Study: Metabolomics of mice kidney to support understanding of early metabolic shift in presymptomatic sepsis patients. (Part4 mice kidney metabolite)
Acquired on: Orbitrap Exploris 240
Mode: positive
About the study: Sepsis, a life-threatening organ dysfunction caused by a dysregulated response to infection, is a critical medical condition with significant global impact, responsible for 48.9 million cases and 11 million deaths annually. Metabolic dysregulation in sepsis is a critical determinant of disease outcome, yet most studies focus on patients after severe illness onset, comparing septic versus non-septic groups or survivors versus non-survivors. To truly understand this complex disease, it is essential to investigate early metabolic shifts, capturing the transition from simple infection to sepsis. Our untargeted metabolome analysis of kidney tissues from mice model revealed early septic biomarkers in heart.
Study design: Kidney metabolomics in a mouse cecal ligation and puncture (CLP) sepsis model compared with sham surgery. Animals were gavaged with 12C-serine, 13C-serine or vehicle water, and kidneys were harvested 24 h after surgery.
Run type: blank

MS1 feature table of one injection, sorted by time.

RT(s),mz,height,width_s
407,150.112,3.8e4,60
407,130.123,3.4e4,29
407,221.115,3.3e4,6
407,260.186,2.9e4,3
407,193.143,4.4e5,6
407,173.079,1.0e5,10
407,311.686,9.0e4,3
407,402.270,8.9e4,4
407,105.070,5.8e4,6
407,91.054,5.7e4,7
407,149.096,4.7e4,12
407,300.290,3.2e4,77
407,198.112,3.2e4,16
407,532.711,3.1e4,45
407,104.107,3.1e4,25
407,336.931,2.8e4,14
408,215.125,2.7e5,6
408,117.091,2.2e5,10
408,88.021,1.7e5,4
408,328.233,1.7e5,4
408,311.207,1.5e5,4
408,714.900,1.4e5,3
408,400.218,1.2e5,3
408,714.733,9.5e4,3
408,139.123,7.8e4,4
408,714.566,4.4e4,3
408,267.121,3.5e4,5
408,296.899,3.2e4,73
409,188.093,1.9e5,4
409,127.075,1.2e5,24
409,192.102,4.8e4,6
409,163.039,3.8e4,5
409,365.106,3.3e4,61
409,504.302,2.0e5,3
409,350.217,1.6e5,3
409,143.070,1.3e5,3
409,131.052,9.3e4,4
409,342.212,8.9e4,3
409,283.152,6.5e4,17
409,111.044,5.8e4,9
409,198.149,5.0e4,10
409,153.127,4.1e4,5
409,129.048,3.0e4,70
410,152.107,2.4e5,4
410,125.096,2.3e5,21
410,304.696,2.2e5,3
410,202.144,2.1e5,5
410,135.080,1.5e5,4
410,296.183,1.5e5,3
410,333.699,1.1e5,3
410,79.054,4.0e4,4
411,232.154,2.8e5,3
411,153.091,2.6e5,6
411,832.963,2.0e5,3
411,214.144,1.8e5,3
411,142.123,1.5e5,4
411,203.128,1.0e5,3
411,231.123,8.2e4,3
411,97.101,7.9e4,6
411,446.296,7.2e4,5
411,182.118,7.2e4,4
411,70.065,5.7e4,103
411,151.075,5.6e4,17
411,254.137,5.1e4,5
411,233.175,4.8e4,170
411,181.086,4.8e4,21
411,832.712,2.1e5,3
411,795.066,1.8e5,3
411,794.942,1.5e5,3
411,706.837,1.4e5,3
411,154.123,1.3e5,5
411,832.462,9.4e4,3
411,308.936,4.8e4,68
411,98.079,3.8e4,38
412,326.709,3.9e5,3
412,795.192,1.9e5,4
412,836.216,1.5e5,5
412,187.133,1.5e5,5
412,706.949,1.4e5,3
412,364.226,1.2e5,3
412,720.040,1.1e5,3
412,908.504,1.1e5,3
412,210.089,1.0e5,4
412,242.115,9.7e4,4
412,794.815,9.3e4,3
412,229.106,4.4e4,19
412,163.112,4.2e4,16
413,109.101,4.1e5,5
413,703.393,2.5e5,3
413,335.223,2.2e5,3
413,548.328,1.7e5,3
413,372.259,1.6e5,5
413,258.134,1.4e5,3
413,287.148,9.5e4,25
413,255.120,9.1e4,8
413,119.085,7.7e4,11
413,67.054,5.2e4,3
413,781.213,4.1e5,3
413,781.325,3.3e5,3
413,703.291,3.2e5,3
